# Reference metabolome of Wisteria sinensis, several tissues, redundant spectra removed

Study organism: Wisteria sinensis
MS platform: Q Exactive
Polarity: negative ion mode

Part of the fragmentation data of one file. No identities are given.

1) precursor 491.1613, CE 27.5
Mz = { 59.0125, 71.0124, 73.0281, 75.0072, 78.9576, 87.0075, 89.0230, 103.0388, 131.0334, 149.0445, 150.0478 };
y = { 6, 9, 6, 2, 2, 3, 24, 3, 4, 100, 3 };

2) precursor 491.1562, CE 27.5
Mz = { 59.0125, 91.0541, 109.0284, 121.0285, 135.0442, 147.0443, 149.0235, 150.0313, 163.0392, 165.0549, 199.0759, 257.0453, 272.0689, 287.0925, 288.0957, 431.1353, 491.1593 };
y = { 5, 5, 16, 13, 54, 2, 2, 23, 4, 16, 2, 3, 14, 100, 8, 2, 6 };

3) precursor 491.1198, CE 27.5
Mz = { 59.0125, 69.0332, 85.0284, 108.0205, 109.0285, 117.0334, 125.0233, 132.0207, 133.0285, 134.0363, 135.0448, 149.0598, 151.0025, 152.0105, 153.0184, 160.0157, 161.0235, 175.0392, 179.0341, 193.0499, 284.0323, 285.0384, 286.0410, 287.0458, 297.0614, 315.0726, 323.0771, 491.1185 };
y = { 4, 2, 2, 50, 15, 2, 2, 3, 3, 19, 2, 2, 2, 69, 28, 19, 11, 18, 2, 8, 2, 5, 6, 4, 4, 2, 7, 100 };

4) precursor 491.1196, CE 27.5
Mz = { 59.0124, 85.0282, 108.0205, 109.0285, 117.0335, 125.0234, 132.0207, 133.0288, 134.0362, 135.0446, 149.0599, 151.0031, 152.0105, 153.0184, 160.0156, 161.0235, 175.0391, 179.0340, 193.0498, 297.0611, 315.0729, 323.0772, 491.1191 };
y = { 2, 2, 51, 19, 2, 2, 4, 3, 21, 2, 2, 2, 87, 34, 22, 13, 21, 2, 12, 4, 3, 8, 100 };

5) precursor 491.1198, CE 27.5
Mz = { 59.0125, 69.0332, 85.0284, 108.0205, 109.0285, 117.0334, 125.0233, 132.0207, 133.0285, 134.0363, 135.0448, 149.0598, 151.0025, 152.0105, 153.0184, 160.0157, 161.0235, 175.0392, 179.0341, 193.0499, 284.0323, 285.0384, 286.0410, 287.0458, 297.0614, 315.0726, 323.0771, 491.1185 };
y = { 4, 2, 2, 50, 15, 2, 2, 3, 3, 19, 2, 2, 2, 69, 28, 19, 11, 18, 2, 8, 2, 5, 6, 4, 4, 2, 7, 100 };

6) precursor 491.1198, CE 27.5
Mz = { 59.0125, 69.0332, 85.0284, 108.0205, 109.0285, 117.0334, 125.0233, 132.0207, 133.0285, 134.0363, 135.0448, 149.0598, 151.0025, 152.0105, 153.0184, 160.0157, 161.0235, 175.0392, 179.0341, 193.0499, 284.0323, 285.0384, 286.0410, 287.0458, 297.0614, 315.0726, 323.0771, 491.1185 };
y = { 4, 2, 2, 50, 15, 2, 2, 3, 3, 19, 2, 2, 2, 69, 28, 19, 11, 18, 2, 8, 2, 5, 6, 4, 4, 2, 7, 100 };

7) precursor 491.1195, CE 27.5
Mz = { 59.0125, 65.0384, 71.0124, 85.0282, 101.0231, 108.0205, 109.0283, 113.0233, 121.0284, 134.0363, 135.0079, 135.0444, 137.0234, 152.0105, 153.0183, 160.0156, 175.0391, 193.0498, 198.0679, 199.0752, 242.0578, 285.0396, 287.0923, 328.0222, 329.0299, 337.0924, 447.1288, 491.1211 };
y = { 28, 6, 9, 10, 6, 5, 70, 4, 4, 10, 9, 4, 4, 4, 100, 24, 31, 8, 28, 5, 14, 4, 7, 5, 5, 19, 25, 25 };

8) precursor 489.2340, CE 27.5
Mz = { 55.0176, 57.0332, 59.0125, 71.0125, 73.0282, 83.0124, 85.0282, 87.0074, 89.0231, 95.0126, 97.0282, 99.0075, 101.0231, 111.0073, 113.0232, 125.0235, 131.0341, 143.0343, 159.0288, 161.0446, 284.0323, 285.0402, 315.1808, 357.1924, 429.2111, 447.2230, 448.2256, 489.2328 };
y = { 2, 3, 100, 46, 23, 6, 23, 3, 10, 4, 3, 15, 26, 2, 20, 3, 3, 2, 4, 15, 10, 12, 17, 3, 4, 48, 4, 53 };

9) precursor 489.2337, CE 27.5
Mz = { 59.0125, 71.0125, 73.0281, 75.0074, 85.0282, 87.0073, 89.0231, 95.0127, 99.0076, 101.0232, 113.0232, 177.1277, 221.1180, 225.1490, 249.0612, 267.0718, 284.0320, 285.0402, 369.1920, 387.2021, 429.2127, 445.2076, 459.1861, 471.1869, 472.1897 };
y = { 100, 15, 3, 6, 10, 2, 4, 2, 3, 5, 12, 3, 3, 2, 11, 9, 7, 9, 18, 12, 4, 4, 9, 25, 3 };

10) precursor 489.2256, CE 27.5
Mz = { 59.0125, 71.0126, 71.0485, 78.9577, 82.8791, 85.0286, 93.0334, 96.9688, 107.0122, 108.0213, 133.0286, 151.0025, 152.9946, 165.1277, 171.0057, 183.1378, 197.0215, 199.0388, 211.0409, 247.2067, 256.0376, 284.0325, 285.0400, 286.0429, 291.1965, 292.1979, 489.2191 };
y = { 32, 8, 3, 34, 3, 3, 4, 5, 4, 4, 9, 8, 8, 13, 5, 4, 7, 4, 4, 5, 6, 82, 90, 9, 100, 9, 6 };

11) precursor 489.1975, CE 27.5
Mz = { 59.0125, 71.0125, 73.0281, 85.0282, 87.0076, 89.0231, 101.0232, 103.0388, 113.0234, 119.0340, 125.0232, 131.0346, 143.0341, 151.0028, 153.0185, 163.0602, 179.0342, 181.0139, 205.0709, 285.0402, 326.0874, 327.0901, 328.0540, 369.0815, 369.1913, 387.2034, 429.2224, 461.1271 };
y = { 100, 15, 10, 8, 3, 13, 23, 7, 6, 5, 5, 4, 6, 4, 14, 27, 3, 8, 7, 3, 3, 3, 3, 8, 9, 9, 4, 3 };

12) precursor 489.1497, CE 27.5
Mz = { 59.0125, 71.0125, 73.0281, 83.0125, 85.0285, 87.0075, 111.0074, 113.0233, 115.0025, 137.0596, 139.0026, 157.0133, 175.0239, 176.0269, 181.0500, 191.0554, 226.1224, 269.1290, 298.0488, 313.1193, 327.1265, 343.1305, 369.0619, 371.1250, 409.1399, 427.1514, 429.1313, 489.1570 };
y = { 33, 19, 2, 5, 5, 31, 7, 4, 51, 3, 14, 27, 100, 2, 8, 5, 3, 10, 3, 12, 2, 3, 3, 8, 10, 9, 4, 7 };

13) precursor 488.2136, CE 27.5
Mz = { 58.0285, 59.0124, 71.0125, 72.9918, 73.0283, 75.0075, 85.0282, 87.0075, 89.0229, 93.0336, 96.9587, 99.0076, 101.0234, 102.0184, 113.0234, 121.0286, 125.0233, 149.0227, 161.0454, 163.0399, 164.0464, 166.0499, 175.0396, 190.0257, 191.0546, 205.0501, 249.0619, 267.0721 };
y = { 48, 23, 12, 3, 3, 25, 9, 5, 5, 4, 9, 3, 10, 100, 7, 3, 3, 3, 3, 3, 3, 3, 4, 4, 10, 5, 3, 7 };

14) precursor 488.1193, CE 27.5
Mz = { 59.0125, 71.0126, 93.0331, 101.0233, 117.0337, 125.0231, 137.0233, 151.0029, 151.0392, 153.0182, 163.0600, 165.0183, 176.0343, 179.0340, 181.0128, 206.0451, 282.0531, 283.0612, 297.0399, 299.0558, 311.0556, 326.0889, 327.0509, 350.0652, 368.0773, 398.0876, 431.0973, 488.1188 };
y = { 100, 20, 14, 17, 13, 18, 13, 17, 32, 19, 14, 15, 14, 38, 13, 49, 12, 23, 12, 12, 32, 46, 33, 17, 89, 19, 23, 65 };

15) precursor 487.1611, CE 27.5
Mz = { 59.0125, 71.0125, 73.0280, 75.0076, 78.9578, 85.0282, 89.0231, 99.0077, 101.0234, 113.0233, 132.0206, 133.0287, 134.0363, 149.0600, 160.0157, 161.0186, 165.1276, 173.0442, 175.0392, 176.0421, 177.0183, 183.1382, 193.0499, 209.1188, 227.1283, 249.0612, 283.0612, 487.1601 };
y = { 28, 13, 3, 3, 3, 7, 4, 3, 5, 8, 21, 6, 18, 4, 87, 4, 22, 3, 100, 5, 3, 58, 24, 5, 14, 3, 15, 40 };

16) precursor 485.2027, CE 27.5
Mz = { 55.0176, 57.0332, 59.0125, 71.0125, 72.9920, 73.0282, 83.0126, 85.0282, 87.0074, 89.0232, 95.0128, 96.9589, 99.0076, 101.0232, 113.0233, 119.0339, 129.0185, 161.0446, 173.0449, 177.0911, 179.0557, 191.0188, 191.0555, 205.0865, 209.0304, 249.1127, 443.1915, 485.2036 };
y = { 2, 4, 85, 31, 2, 9, 5, 24, 3, 17, 2, 4, 3, 21, 11, 7, 2, 4, 4, 3, 2, 6, 6, 4, 2, 5, 4, 100 };

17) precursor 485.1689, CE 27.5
Mz = { 57.0332, 59.0126, 71.0124, 78.9576, 79.9560, 85.0282, 96.9588, 98.0235, 134.0359, 136.0159, 173.0442, 191.0191, 485.1668 };
y = { 2, 5, 2, 3, 2, 16, 100, 6, 2, 2, 3, 4, 2 };

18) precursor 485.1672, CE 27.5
Mz = { 59.0125, 71.0125, 85.0282, 89.0231, 93.0333, 96.9588, 96.9681, 98.0236, 101.0232, 113.0233, 119.0339, 129.0547, 134.0363, 135.0445, 137.0230, 143.0451, 160.0163, 160.0394, 161.0237, 173.0449, 175.0391, 190.0264, 191.0189, 191.0554, 193.0500, 205.0497, 309.1188, 485.1669 };
y = { 41, 26, 49, 17, 10, 47, 7, 7, 15, 11, 8, 10, 31, 6, 6, 6, 17, 44, 12, 14, 18, 10, 15, 10, 14, 11, 100, 48 };

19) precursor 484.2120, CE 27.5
Mz = { 58.0285, 59.0126, 74.0234, 86.0233, 87.0551, 99.0551, 101.0709, 127.0503, 128.0342, 135.0551, 141.0659, 143.0452, 145.0607, 146.0450, 153.0658, 160.0064, 166.0977, 167.0454, 167.0815, 177.0329, 179.0454, 197.0560, 210.0879, 254.0780, 272.0886, 288.0662, 306.0764, 307.0801 };
y = { 12, 5, 24, 9, 5, 20, 4, 4, 59, 5, 5, 78, 4, 8, 5, 22, 3, 5, 4, 9, 18, 4, 16, 29, 42, 14, 100, 4 };

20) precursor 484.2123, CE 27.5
Mz = { 58.0285, 59.0125, 71.0124, 74.0234, 86.0235, 87.0551, 97.0396, 99.0551, 101.0707, 127.0502, 128.0342, 135.0549, 141.0658, 143.0452, 146.0447, 152.0104, 153.0662, 160.0063, 166.0977, 167.0453, 177.0327, 179.0454, 210.0877, 254.0778, 272.0885, 288.0661, 306.0763, 307.0801 };
y = { 14, 7, 4, 29, 10, 8, 4, 24, 4, 5, 71, 5, 5, 95, 9, 5, 7, 30, 4, 7, 11, 18, 17, 31, 47, 15, 100, 6 };

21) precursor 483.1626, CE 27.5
Mz = { 57.0332, 59.0125, 71.0125, 73.0283, 85.0283, 96.9588, 99.0440, 101.0233, 161.0449, 175.0389, 176.0585, 177.0662, 191.0556, 191.0819, 203.0832, 205.0618, 219.0769, 231.0763, 245.0929, 285.0411, 307.1025, 321.1088, 339.1193, 340.1219, 381.1298, 382.1333, 421.1601, 483.1588 };
y = { 20, 27, 7, 4, 17, 7, 11, 9, 11, 5, 12, 15, 12, 34, 7, 44, 62, 6, 6, 5, 5, 36, 100, 8, 42, 6, 10, 16 };

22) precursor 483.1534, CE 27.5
Mz = { 59.0125, 71.0126, 78.9578, 79.9560, 85.0282, 96.9589, 96.9682, 98.0236, 191.0553 };
y = { 3, 2, 10, 2, 2, 100, 21, 16, 3 };

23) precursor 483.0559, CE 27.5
Mz = { 57.0331, 59.0126, 71.0126, 83.0126, 85.0282, 87.0076, 96.9589, 101.0229, 111.0076, 125.0238, 129.0182, 135.0442, 205.0349, 223.0454, 224.0490, 385.0771 };
y = { 6, 3, 6, 4, 43, 2, 100, 3, 22, 2, 12, 2, 20, 95, 3, 3 };

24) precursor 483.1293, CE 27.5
Mz = { 59.0125, 67.0176, 71.0125, 83.0490, 85.0282, 93.0333, 101.0229, 108.0207, 111.0440, 117.0333, 119.0491, 137.0233, 145.0285, 152.0106, 155.0339, 163.0391, 173.0446, 174.0484, 190.0263, 191.0555, 205.0506, 277.1661, 285.0406, 319.0820, 320.0847, 337.0923, 423.2217, 483.1293 };
y = { 7, 4, 8, 3, 8, 22, 4, 5, 13, 10, 52, 15, 56, 6, 26, 52, 100, 3, 3, 3, 3, 3, 3, 55, 3, 24, 4, 11 };

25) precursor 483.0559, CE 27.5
Mz = { 57.0331, 59.0126, 71.0126, 83.0126, 85.0282, 87.0076, 96.9589, 101.0229, 111.0076, 125.0238, 129.0182, 135.0442, 205.0349, 223.0454, 224.0490, 385.0771 };
y = { 6, 3, 6, 4, 43, 2, 100, 3, 22, 2, 12, 2, 20, 95, 3, 3 };

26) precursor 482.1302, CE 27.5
Mz = { 71.0126, 116.0496, 133.0498, 160.0395, 161.0429, 204.0294, 482.1300 };
y = { 2, 4, 5, 100, 5, 6, 17 };

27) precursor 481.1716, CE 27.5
Mz = { 57.0332, 71.0126, 83.0126, 85.0282, 93.0333, 97.0647, 108.0206, 111.0076, 111.0439, 129.0183, 133.0285, 134.0363, 135.0447, 152.0106, 155.0339, 173.0448, 177.0183, 178.0263, 191.0554, 205.0348, 231.1023, 275.0925, 284.0325, 285.0404, 307.1185, 308.1216, 447.0929, 481.1705 };
y = { 5, 4, 4, 30, 4, 7, 8, 8, 4, 15, 7, 100, 10, 8, 4, 8, 6, 19, 8, 9, 5, 6, 5, 16, 99, 6, 8, 15 };

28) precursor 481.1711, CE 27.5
Mz = { 55.0175, 57.0332, 59.0123, 69.0333, 71.0125, 83.0126, 85.0282, 101.0234, 108.0205, 109.0284, 111.0076, 125.0236, 129.0183, 133.0287, 134.0365, 139.1117, 152.0105, 153.0182, 161.0449, 177.0184, 178.0267, 205.0346, 223.0453, 231.1015, 275.0924, 297.0611, 315.0712, 481.1713 };
y = { 3, 13, 3, 5, 7, 6, 67, 4, 59, 12, 15, 3, 29, 7, 7, 3, 100, 7, 3, 7, 5, 20, 12, 3, 8, 6, 3, 100 };

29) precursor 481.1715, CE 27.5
Mz = { 57.0333, 59.0125, 71.0125, 85.0282, 87.0073, 93.0333, 109.0283, 111.0077, 124.0156, 125.0234, 129.0183, 149.9948, 167.0343, 168.0055, 173.0447, 173.0599, 187.0757, 191.0553, 201.0552, 202.0627, 205.0338, 213.0919, 223.0453, 231.1021, 275.0927, 307.1177, 449.1463, 481.1701 };
y = { 4, 4, 5, 23, 3, 9, 8, 5, 5, 11, 8, 9, 4, 14, 11, 5, 26, 100, 5, 26, 6, 7, 17, 45, 15, 6, 7, 6 };

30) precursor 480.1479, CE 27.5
Mz = { 61.9870 };
y = { 100 };

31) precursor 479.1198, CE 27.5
Mz = { 57.0332, 83.0126, 125.0234, 126.0267, 191.0343, 479.1195 };
y = { 15, 3, 100, 3, 2, 7 };

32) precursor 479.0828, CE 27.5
Mz = { 99.0188, 109.0283, 125.0234, 133.0284, 134.0363, 137.0235, 140.0329, 141.0407, 149.0235, 153.0184, 160.0157, 165.0187, 167.0341, 175.0392, 177.0185, 190.9979, 193.0131, 193.0497, 197.0444, 205.0136, 303.0946, 313.0345, 317.0655, 337.0925, 359.0403, 359.0785, 461.0699, 479.0813 };
y = { 16, 40, 61, 15, 16, 20, 16, 100, 18, 18, 19, 21, 69, 39, 21, 16, 26, 15, 19, 19, 24, 33, 23, 22, 62, 14, 21, 31 };

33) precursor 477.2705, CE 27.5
Mz = { 59.0125, 71.0125, 73.0282, 83.0127, 85.0282, 87.0076, 89.0231, 95.0128, 99.0076, 101.0231, 113.0233, 119.0338, 143.0342, 161.0446, 179.0555, 226.0742, 241.0974, 271.1087, 315.0993, 417.2488, 418.2532 };
y = { 100, 29, 8, 3, 11, 2, 18, 3, 3, 25, 14, 8, 3, 18, 6, 4, 8, 12, 7, 33, 4 };

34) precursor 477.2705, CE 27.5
Mz = { 55.0176, 57.0331, 59.0125, 71.0126, 72.9919, 73.0282, 75.0076, 83.0128, 85.0283, 87.0075, 89.0232, 95.0128, 99.0075, 101.0232, 113.0233, 119.0339, 131.0345, 143.0342, 159.0293, 161.0447, 165.1276, 179.0554, 183.1383, 249.0616, 255.1973, 267.0729, 417.2492, 418.2532 };
y = { 2, 3, 100, 41, 2, 9, 3, 4, 18, 4, 21, 4, 5, 32, 20, 11, 2, 5, 3, 22, 6, 6, 13, 3, 3, 3, 50, 6 };

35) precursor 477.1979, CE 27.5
Mz = { 59.0125, 60.9918, 71.0124, 85.0280, 88.0028, 88.9867, 89.0231, 95.0123, 108.0204, 109.0284, 113.0230, 123.0074, 125.0229, 133.0285, 135.0442, 152.0105, 153.0183, 161.0234, 168.0051, 169.1222, 179.0339, 191.0547, 197.1176, 315.0494, 315.0822, 323.0757, 331.0669, 477.1933 };
y = { 28, 10, 7, 8, 10, 75, 34, 5, 39, 47, 5, 5, 5, 22, 11, 25, 100, 60, 6, 5, 7, 6, 6, 6, 5, 5, 7, 12 };

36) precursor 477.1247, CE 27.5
Mz = { 69.0332, 97.0283, 123.0077, 124.0155, 125.0234, 126.0263, 137.0235, 149.9950, 151.0025, 167.0341, 168.0055, 169.0130, 459.1138, 477.1246 };
y = { 2, 2, 4, 14, 40, 1, 1, 19, 2, 2, 48, 4, 1, 100 };

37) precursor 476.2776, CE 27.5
Mz = { 78.9577, 96.9684, 152.9949, 171.0055, 476.2779 };
y = { 100, 9, 14, 14, 40 };

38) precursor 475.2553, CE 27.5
Mz = { 59.0125, 71.0125, 73.0282, 83.0125, 85.0282, 87.0077, 89.0232, 99.0078, 101.0233, 113.0234, 119.0339, 143.0343, 161.0446, 179.0565, 183.1387, 235.1707, 271.1915, 415.2348, 433.2442, 475.2573 };
y = { 100, 21, 7, 3, 7, 2, 13, 3, 13, 9, 4, 2, 8, 2, 3, 3, 3, 3, 4, 4 };

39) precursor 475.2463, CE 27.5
Mz = { 51.9021, 52.0484, 59.0124, 70.9637, 78.9578, 86.0548, 88.1203, 186.0264, 197.0217, 216.7822, 277.2176, 291.0012, 383.2208, 401.2320 };
y = { 9, 10, 51, 20, 12, 9, 9, 9, 16, 11, 100, 11, 12, 30 };

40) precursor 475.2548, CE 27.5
Mz = { 59.0125, 69.0332, 71.0125, 73.0282, 83.0126, 85.0283, 87.0076, 87.0439, 89.0231, 99.0079, 101.0232, 113.0233, 119.0339, 143.0340, 145.0284, 159.1016, 161.0446, 179.0554, 271.1906, 303.1452, 321.1553, 327.1819, 345.1909, 415.2346, 433.2442 };
y = { 100, 3, 24, 15, 5, 6, 2, 3, 13, 2, 21, 12, 5, 2, 5, 4, 8, 3, 3, 5, 2, 2, 4, 7, 10 };

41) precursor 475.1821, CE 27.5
Mz = { 57.0332, 59.0125, 71.0125, 72.9919, 73.0282, 75.0075, 85.0283, 87.0075, 89.0231, 95.0126, 99.0075, 101.0232, 108.0207, 113.0233, 119.0338, 133.0284, 139.1119, 152.0106, 161.0449, 181.1226, 183.1019, 225.1128, 249.0610, 415.2337, 431.1916, 433.2442, 457.1718, 475.1817 };
y = { 4, 100, 31, 5, 9, 13, 25, 8, 13, 6, 10, 12, 4, 31, 5, 5, 11, 6, 5, 8, 10, 6, 8, 7, 5, 5, 8, 87 };

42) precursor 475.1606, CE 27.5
Mz = { 59.0124, 71.0125, 73.0281, 85.0282, 89.0231, 101.0232, 113.0231, 119.0126, 121.0284, 134.0362, 135.0442, 147.0078, 149.0234, 163.0391, 164.0470, 175.0028, 179.0703, 190.0263, 191.0301, 191.0543, 195.1383, 205.0499, 206.0533, 223.0605, 227.1275, 271.0974, 460.1370, 475.1601 };
y = { 26, 10, 3, 5, 5, 6, 4, 6, 4, 3, 4, 5, 18, 5, 19, 46, 5, 100, 5, 3, 11, 94, 5, 33, 4, 5, 3, 61 };

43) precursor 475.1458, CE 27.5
Mz = { 59.0124, 81.0333, 83.0125, 123.0441, 125.0233, 135.0077, 151.0027, 167.0341, 168.0378, 475.1461 };
y = { 2, 5, 3, 32, 6, 4, 2, 100, 3, 7 };

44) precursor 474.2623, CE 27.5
Mz = { 78.9577, 96.9684, 152.9949, 171.0054, 474.2622 };
y = { 100, 8, 16, 17, 55 };

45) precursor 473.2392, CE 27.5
Mz = { 59.0125, 71.0125, 73.0281, 101.0232, 268.0374 };
y = { 100, 3, 2, 2, 7 };

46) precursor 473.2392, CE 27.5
Mz = { 59.0125, 71.0125, 73.0281, 85.0281, 101.0231, 113.0231, 267.0720, 268.0373, 269.0443 };
y = { 100, 4, 2, 2, 3, 3, 2, 13, 4 };

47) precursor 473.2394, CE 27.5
Mz = { 59.0125, 285.0407 };
y = { 100, 2 };

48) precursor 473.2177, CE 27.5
Mz = { 59.0125, 78.9577, 174.9914, 217.0022, 268.0372 };
y = { 100, 7, 2, 11, 2 };

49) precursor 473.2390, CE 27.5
Mz = { 59.0125, 71.0125, 73.0281, 85.0283, 89.0232, 99.0076, 101.0232, 113.0232, 122.0599, 125.0232, 133.0286, 135.0440, 149.9945, 161.0234, 168.0052, 268.0369, 269.0436, 402.1288, 473.2408 };
y = { 100, 8, 3, 4, 2, 2, 5, 4, 3, 3, 3, 3, 2, 7, 3, 8, 3, 3, 8 };

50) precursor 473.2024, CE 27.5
Mz = { 57.0332, 59.0125, 67.0176, 69.0331, 71.0125, 83.0125, 85.0282, 87.0074, 95.0126, 99.0076, 101.0233, 111.0075, 111.0804, 113.0232, 127.0387, 139.0025, 165.1275, 183.1381, 184.1414, 187.0606, 209.1173, 217.0022, 227.1281, 263.0772, 311.2225, 379.1774, 397.1854, 473.2026 };
y = { 7, 23, 5, 5, 16, 7, 38, 8, 10, 3, 4, 8, 10, 35, 5, 4, 64, 63, 3, 6, 16, 3, 11, 6, 3, 3, 6, 100 };

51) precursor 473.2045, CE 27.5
Mz = { 59.0125, 77.0383, 93.0333, 117.0334, 119.0493, 121.0284, 135.0441, 149.0233, 159.0443, 161.0235, 163.0393, 191.0342, 268.0372, 269.0452, 281.0454, 282.0528, 283.0610, 284.0642, 293.0454, 295.0610, 311.0559, 312.0593, 323.0558, 341.0663, 413.0872 };
y = { 6, 4, 3, 18, 2, 4, 4, 3, 3, 8, 5, 2, 5, 7, 8, 5, 52, 5, 4, 4, 100, 10, 9, 15, 19 };
